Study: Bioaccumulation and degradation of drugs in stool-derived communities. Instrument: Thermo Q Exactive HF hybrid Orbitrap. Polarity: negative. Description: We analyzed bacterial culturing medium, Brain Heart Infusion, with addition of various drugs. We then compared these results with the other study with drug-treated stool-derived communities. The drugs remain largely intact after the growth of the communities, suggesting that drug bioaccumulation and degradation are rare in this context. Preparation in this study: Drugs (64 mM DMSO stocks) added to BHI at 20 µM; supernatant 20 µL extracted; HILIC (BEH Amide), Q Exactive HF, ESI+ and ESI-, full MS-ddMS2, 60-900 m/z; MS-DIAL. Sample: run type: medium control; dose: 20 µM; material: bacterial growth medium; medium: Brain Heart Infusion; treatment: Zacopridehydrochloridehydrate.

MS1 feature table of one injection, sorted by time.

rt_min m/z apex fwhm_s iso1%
0.56 295.130 1.6e5 7 -
0.56 319.166 1.4e5 6 -
0.56 371.143 1.4e5 7 -
0.57 167.034 9.1e5 3 -
0.57 153.030 7.3e5 3 -
0.57 275.140 6.7e5 3 -
0.57 138.019 3.8e5 3 -
0.57 257.984 2.5e5 4 -
0.57 249.153 2.4e5 2 -
0.57 249.008 2.3e5 2 -
0.57 184.043 1.8e5 7 -
0.57 264.018 1.7e5 12 -
0.57 219.052 1.7e5 7 -
0.57 109.040 1.6e5 4 -
0.57 407.072 1.6e5 4 -
0.57 261.125 1.4e5 2 -
0.58 216.980 4.8e5 5 -
0.58 205.073 4.1e5 5 -
0.58 185.042 3.4e5 5 -
0.58 143.051 2.2e5 3 -
0.58 535.256 1.5e5 4 -
0.58 229.127 1.4e5 3 -
0.58 233.049 1.3e5 4 -
0.59 159.066 5.4e5 4 -
0.59 199.978 2.2e5 4 -
0.59 227.092 2.0e5 2 -
0.59 305.151 1.9e5 7 -
0.59 271.109 1.5e5 5 -
0.59 326.209 1.5e5 8 -
0.59 71.049 1.3e5 4 -
0.59 279.108 3.8e5 3 -
0.59 198.077 3.5e5 8 -
0.59 199.072 2.9e5 3 -
0.59 128.071 2.8e5 8 -
0.59 108.045 2.7e5 7 -
0.59 341.111 2.1e5 6 -
0.59 290.161 2.1e5 2 -
0.59 334.151 1.9e5 3 -
0.59 250.941 1.6e5 2 -
0.59 519.225 1.4e5 5 -
0.59 289.974 1.4e5 2 -
0.59 220.045 1.3e5 6 -
0.60 260.970 8.9e5 3 -
0.60 229.033 8.3e5 3 -
0.60 323.099 7.0e5 3 -
0.60 228.033 4.9e5 8 -
0.60 202.072 3.1e5 5 -
0.60 317.172 2.8e5 5 -
0.60 301.974 2.6e5 3 -
0.60 274.093 2.5e5 6 -
0.60 207.051 2.5e5 5 -
0.60 244.028 2.5e5 4 -
0.60 333.028 2.4e5 3 -
0.60 345.080 2.1e5 2 -
0.60 377.018 2.0e5 2 -
0.60 123.019 1.9e5 5 -
0.60 216.124 1.9e5 11 -
0.60 209.082 1.6e5 8 -
0.60 197.022 1.3e5 3 -
0.61 186.023 1.3e6 5 7
0.61 142.032 1.2e6 5 -
0.61 257.114 7.5e5 5 -
0.61 295.085 4.0e5 3 -
0.61 204.070 2.9e5 7 -
0.61 240.086 2.2e5 5 -
0.61 168.066 2.0e5 14 -
0.61 224.056 1.8e5 5 -
0.61 363.157 1.6e5 7 -
0.61 485.277 1.5e5 4 -
0.61 382.235 1.5e5 6 -
0.61 157.011 1.5e5 4 -
0.61 140.017 1.4e5 10 -
0.61 377.172 1.4e5 2 -
0.61 175.097 1.3e5 5 -
0.61 303.138 1.3e5 6 -
0.61 305.114 1.4e6 6 17
0.61 257.151 1.2e6 7 16
0.61 220.098 6.5e5 6 -
0.61 180.981 4.6e5 9 -
0.61 202.964 4.6e5 3 -
0.61 303.156 4.5e5 6 -
0.61 206.997 4.1e5 4 -
0.61 171.027 3.2e5 3 -
0.61 283.166 2.6e5 6 -
0.61 212.038 2.5e5 5 -
0.61 180.030 2.2e5 5 -
0.61 241.029 2.2e5 8 -
0.61 185.962 2.1e5 2 -
0.61 208.856 1.6e5 3 -
0.61 140.071 1.4e5 13 -
0.62 139.051 8.0e5 4 -
0.62 78.985 5.2e5 3 -
0.62 209.004 3.6e5 18 -
0.62 245.096 2.6e5 3 -
0.62 286.091 1.9e5 4 -
0.62 345.203 1.5e5 3 -
0.62 289.012 1.5e5 28 -
0.62 227.103 1.5e5 9 -
0.62 182.082 1.4e5 8 -
0.62 236.830 1.4e5 4 -
0.63 288.109 2.7e5 3 -
0.63 191.855 2.2e5 7 -
0.63 318.028 1.5e5 5 -
0.63 111.957 1.4e5 6 -
0.63 189.858 1.5e6 8 -
0.63 125.024 4.2e5 5 -
0.63 445.194 2.5e5 3 -
0.63 293.097 2.2e5 6 -
0.63 366.134 1.8e5 4 -
0.63 286.141 1.5e5 6 -
0.63 369.116 1.3e5 6 -
0.64 144.045 7.8e5 5 -
0.64 334.162 5.4e5 5 -
0.64 178.965 3.6e5 3 -
0.64 141.867 2.2e5 8 -
0.64 352.009 2.2e5 3 -
0.64 257.076 2.0e5 3 -
0.64 394.141 2.0e5 3 -
0.64 334.126 1.9e5 3 -
0.65 320.146 1.4e6 4 -
0.65 235.093 3.6e5 3 -
0.65 349.137 3.5e5 3 -
0.65 139.039 2.0e5 6 -
0.65 172.141 1.7e5 5 -
0.65 95.934 1.5e5 7 -
0.66 411.131 3.7e5 6 -
0.66 263.850 3.3e5 6 -
0.66 265.847 1.4e5 4 -
0.66 290.869 6.5e5 5 -
0.66 366.152 4.4e5 7 -
0.66 292.896 2.2e5 5 -
0.66 185.865 1.7e5 6 -
0.66 163.928 1.6e5 6 -
0.66 129.975 1.4e5 6 -
0.66 278.115 1.3e5 3 -
0.67 131.034 1.3e6 3 -
0.67 145.050 9.9e5 3 -
0.67 168.886 9.6e5 6 -
0.67 170.884 2.9e5 6 -
0.67 255.822 2.0e5 8 -
0.68 212.884 6.1e5 6 -
0.68 207.918 5.3e5 6 -
0.68 320.110 4.8e5 6 -
0.68 122.893 2.9e5 6 -
0.68 103.919 2.9e5 5 -
0.68 141.055 2.0e5 3 -
0.68 257.819 2.0e5 7 -
0.68 240.902 2.0e5 6 -
0.68 364.173 1.8e5 4 -
0.68 308.967 1.3e5 3 -
0.69 195.906 1.4e6 5 -
0.69 124.040 1.2e6 6 9
0.69 248.922 9.9e5 7 12
0.69 114.055 9.9e5 9 -
0.69 102.985 6.2e5 3 -
0.69 264.088 5.8e5 6 22
0.69 195.935 5.4e5 6 -
0.69 224.909 5.2e5 5 -
0.69 121.076 2.8e5 3 -
0.69 162.939 2.5e5 6 -
0.69 404.105 2.2e5 8 -
0.69 184.007 2.1e5 5 -
0.69 364.137 1.9e5 5 -
0.69 61.990 1.5e5 4 -
0.69 431.215 1.4e5 5 -
0.69 230.103 1.6e6 6 12
0.69 239.904 1.0e6 5 -
0.69 149.027 9.8e5 7 -
0.69 232.028 4.3e5 7 -
0.69 349.115 3.3e5 5 28
0.69 195.953 2.9e5 6 -
0.69 186.897 2.7e5 6 -
0.69 213.916 2.4e5 5 -
0.69 243.060 1.8e5 4 -
0.69 368.146 1.5e5 6 -
0.69 272.076 1.4e5 6 -
0.69 149.912 1.4e5 5 -
0.69 112.971 1.3e5 8 -
0.69 253.046 1.3e5 4 -
0.70 239.067 1.1e6 3 14
0.70 375.189 7.4e5 7 22
0.70 221.078 4.0e5 5 -
0.70 153.019 3.8e5 3 -
0.70 272.093 3.4e5 11 -
0.70 245.895 2.7e5 5 -
0.70 278.068 1.7e5 4 -
0.70 231.943 1.7e5 5 -
0.70 316.101 1.6e5 10 -
0.70 306.094 1.5e5 5 -
0.71 190.050 5.8e5 8 -
0.71 337.993 4.3e5 4 -
0.71 388.136 2.6e5 6 -
0.71 362.157 1.9e5 6 -
0.71 448.184 1.7e5 4 -
0.71 313.104 1.5e5 3 -
0.71 265.104 9.1e5 5 10
0.71 168.041 4.7e5 3 -
0.71 306.131 4.6e5 7 -
0.71 63.992 2.2e5 7 -
0.71 299.088 1.8e5 4 -
